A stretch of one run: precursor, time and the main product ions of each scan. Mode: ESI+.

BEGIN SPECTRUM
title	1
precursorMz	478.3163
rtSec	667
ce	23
    59.827|0.80
    61.818|0.91
    66.455|0.96
    66.834|1.00
    66.908|0.91
    100.675|0.93
    262.107|0.79
END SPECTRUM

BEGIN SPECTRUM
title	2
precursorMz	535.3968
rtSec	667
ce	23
    95.092|0.02
    195.148|0.02
    280.816|0.02
    281.051|0.02
    299.062|0.06
    528.973|0.02
    535.396|1.00
END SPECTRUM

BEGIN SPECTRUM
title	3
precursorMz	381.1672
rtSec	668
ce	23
    76.105|0.01
    77.960|0.01
    154.193|0.01
    156.121|0.01
    158.124|0.01
    202.066|0.02
    203.070|0.01
    254.289|0.01
    287.208|0.01
    322.698|0.01
    381.167|1.00
END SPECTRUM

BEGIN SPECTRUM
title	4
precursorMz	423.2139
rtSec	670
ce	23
    83.099|0.01
    89.060|0.02
    126.062|0.01
    133.086|0.01
    298.710|0.01
    423.214|1.00
END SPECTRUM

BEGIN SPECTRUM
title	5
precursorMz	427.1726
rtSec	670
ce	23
    57.037|0.02
    81.019|0.02
    97.023|0.02
    293.303|0.03
    423.074|0.02
    427.173|1.00
END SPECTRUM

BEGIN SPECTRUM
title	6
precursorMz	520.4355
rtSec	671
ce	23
    56.239|0.86
    56.777|0.78
    59.115|0.70
    70.059|0.74
    91.416|0.87
    93.452|0.81
    96.960|0.84
    117.832|0.95
    224.493|0.76
    469.851|1.00
END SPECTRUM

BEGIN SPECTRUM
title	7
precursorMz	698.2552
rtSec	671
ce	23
    102.128|1.00
    221.084|0.50
    239.095|0.46
    295.103|0.67
    299.062|0.33
    323.321|0.16
    325.178|0.14
    369.122|0.62
    397.333|0.20
    449.127|0.17
    478.514|0.14
    509.456|0.39
    537.486|0.26
    661.211|0.14
END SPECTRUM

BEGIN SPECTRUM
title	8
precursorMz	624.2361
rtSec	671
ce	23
    101.881|0.36
    221.084|0.51
    239.096|0.56
    295.104|1.00
    369.121|0.46
    463.235|0.43
    499.345|0.44
    502.803|0.39
    541.871|0.42
END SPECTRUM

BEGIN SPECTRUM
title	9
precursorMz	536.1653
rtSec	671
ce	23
    73.104|0.24
    114.973|0.24
    118.014|0.23
    161.204|0.26
    245.796|0.22
    276.803|0.25
    281.051|0.46
    281.250|0.24
    299.061|1.00
    315.684|0.25
    415.037|0.77
    503.106|0.39
END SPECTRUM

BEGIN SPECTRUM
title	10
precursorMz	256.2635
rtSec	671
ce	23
    256.263|1.00
END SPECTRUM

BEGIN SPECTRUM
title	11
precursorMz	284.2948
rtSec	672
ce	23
    284.295|1.00
END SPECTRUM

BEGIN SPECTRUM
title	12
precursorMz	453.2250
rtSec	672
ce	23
    51.034|0.05
    57.070|0.07
    71.085|0.08
    74.011|0.05
    81.070|0.11
    89.060|0.06
    99.080|0.06
    127.112|0.08
    142.901|0.05
    155.143|0.08
    168.850|0.05
    183.174|0.08
    453.224|1.00
END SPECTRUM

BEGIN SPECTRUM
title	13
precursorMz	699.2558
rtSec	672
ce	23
    102.128|1.00
    122.901|0.12
    217.035|0.12
    221.085|0.17
    239.095|0.33
    296.105|0.12
    369.122|0.14
    397.331|0.15
    481.425|0.22
    506.326|0.11
    509.456|0.40
    537.490|0.19
    538.491|0.15
    595.303|0.11
END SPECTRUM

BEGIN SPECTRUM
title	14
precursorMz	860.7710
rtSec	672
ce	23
    102.128|1.00
    116.922|0.37
    141.065|0.31
    163.858|0.40
    178.127|0.35
    212.059|0.32
    324.121|0.40
    341.026|0.34
    612.467|0.37
    773.509|0.41
END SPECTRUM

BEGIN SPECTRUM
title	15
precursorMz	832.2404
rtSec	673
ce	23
    91.972|0.04
    166.020|0.04
    167.056|0.06
    221.085|0.14
    239.096|0.12
    281.052|0.14
    299.061|0.27
    347.847|0.04
    355.070|1.00
    359.030|0.11
    415.038|0.13
    429.089|0.17
    503.109|0.09
    667.574|0.05
END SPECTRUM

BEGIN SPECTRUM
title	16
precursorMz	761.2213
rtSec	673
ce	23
    184.073|1.00
    185.077|0.05
    202.089|0.05
    299.062|0.13
    300.063|0.08
    301.059|0.07
    360.030|0.05
    361.024|0.04
    416.037|0.06
    417.036|0.06
    430.086|0.04
    431.088|0.06
    432.086|0.05
    506.107|0.08
END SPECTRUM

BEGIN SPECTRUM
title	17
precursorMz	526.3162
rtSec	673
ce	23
    89.059|0.46
    134.044|0.40
    139.085|0.44
    163.123|0.44
    168.952|0.41
    184.054|0.48
    192.988|0.44
    216.993|0.46
    277.348|0.49
    327.202|0.86
    388.873|0.44
    441.223|1.00
END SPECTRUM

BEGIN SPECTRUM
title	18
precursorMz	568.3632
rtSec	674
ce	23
    76.042|0.69
    105.060|0.77
    207.853|0.79
    219.990|0.71
    290.306|0.75
    291.186|0.82
    401.112|0.79
    483.271|1.00
END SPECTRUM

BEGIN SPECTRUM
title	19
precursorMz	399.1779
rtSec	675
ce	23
    116.107|0.01
    134.117|0.01
    380.354|0.01
    381.357|0.01
    399.178|1.00
END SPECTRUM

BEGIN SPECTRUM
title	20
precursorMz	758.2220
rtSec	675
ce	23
    149.045|0.11
    167.056|0.12
    184.073|0.16
    221.084|0.17
    225.043|0.08
    239.095|0.17
    281.051|0.31
    299.062|1.00
    341.019|0.09
    355.070|0.46
    359.029|0.42
    415.037|0.45
    429.089|0.66
    503.107|0.63
END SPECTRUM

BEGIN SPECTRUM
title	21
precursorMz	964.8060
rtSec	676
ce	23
    102.128|1.00
END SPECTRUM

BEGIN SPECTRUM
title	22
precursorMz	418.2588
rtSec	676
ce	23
    74.896|0.79
    188.915|0.86
    262.204|0.80
    289.905|0.80
    293.134|1.00
END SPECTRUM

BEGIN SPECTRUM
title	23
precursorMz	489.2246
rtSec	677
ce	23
    77.052|0.01
    202.066|0.02
    265.093|0.01
    377.190|0.01
    400.985|0.02
    418.995|0.03
    433.251|0.02
    489.225|1.00
END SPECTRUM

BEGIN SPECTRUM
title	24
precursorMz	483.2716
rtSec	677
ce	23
    77.943|0.23
    82.116|0.29
    116.972|0.24
    119.868|0.24
    133.085|0.38
    173.188|0.33
    177.112|0.33
    209.117|0.48
    241.982|0.22
    399.178|1.00
    445.324|0.24
    459.679|0.28
    467.358|0.73
END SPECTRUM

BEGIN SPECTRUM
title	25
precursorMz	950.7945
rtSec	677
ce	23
    109.139|0.83
    302.084|0.90
    353.391|0.86
    367.784|0.80
    737.290|1.00
END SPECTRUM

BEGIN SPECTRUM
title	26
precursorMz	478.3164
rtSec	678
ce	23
    77.033|0.83
    150.009|1.00
    262.760|0.74
    440.062|0.94
END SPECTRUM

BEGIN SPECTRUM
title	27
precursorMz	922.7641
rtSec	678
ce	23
    231.272|0.34
    420.102|0.34
    475.400|0.32
    498.700|0.32
    616.176|0.30
    642.580|1.00
    877.715|0.33
END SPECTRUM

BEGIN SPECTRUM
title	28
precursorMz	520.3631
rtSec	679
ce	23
    65.593|1.00
    90.098|0.98
    103.298|0.88
    160.063|0.97
    188.615|0.97
END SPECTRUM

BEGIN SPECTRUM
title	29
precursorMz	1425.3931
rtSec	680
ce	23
    221.085|0.44
    225.043|0.39
    239.095|0.46
    281.051|0.24
    295.103|0.21
    299.062|0.63
    300.063|0.23
    355.070|1.00
    356.071|0.37
    357.067|0.20
    359.030|0.38
    360.028|0.19
    415.039|0.20
    429.088|0.56
END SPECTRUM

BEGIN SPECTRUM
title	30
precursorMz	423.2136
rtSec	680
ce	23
    89.060|0.02
    133.086|0.02
    160.937|0.01
    173.193|0.01
    283.175|0.02
    332.383|0.02
    356.284|0.01
    423.214|1.00
END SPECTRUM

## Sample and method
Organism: Homo sapiens
MS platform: Thermo Orbitrap Exploris 240
Time: 24 hours post infection
Material: cultured fibroblast cells
Strain: HFF-hTERT fibroblasts
Treatment: mock infection
Sample: sample source: Primary human fibroblast cells (HFF); infection status: Uninfected
Dataset: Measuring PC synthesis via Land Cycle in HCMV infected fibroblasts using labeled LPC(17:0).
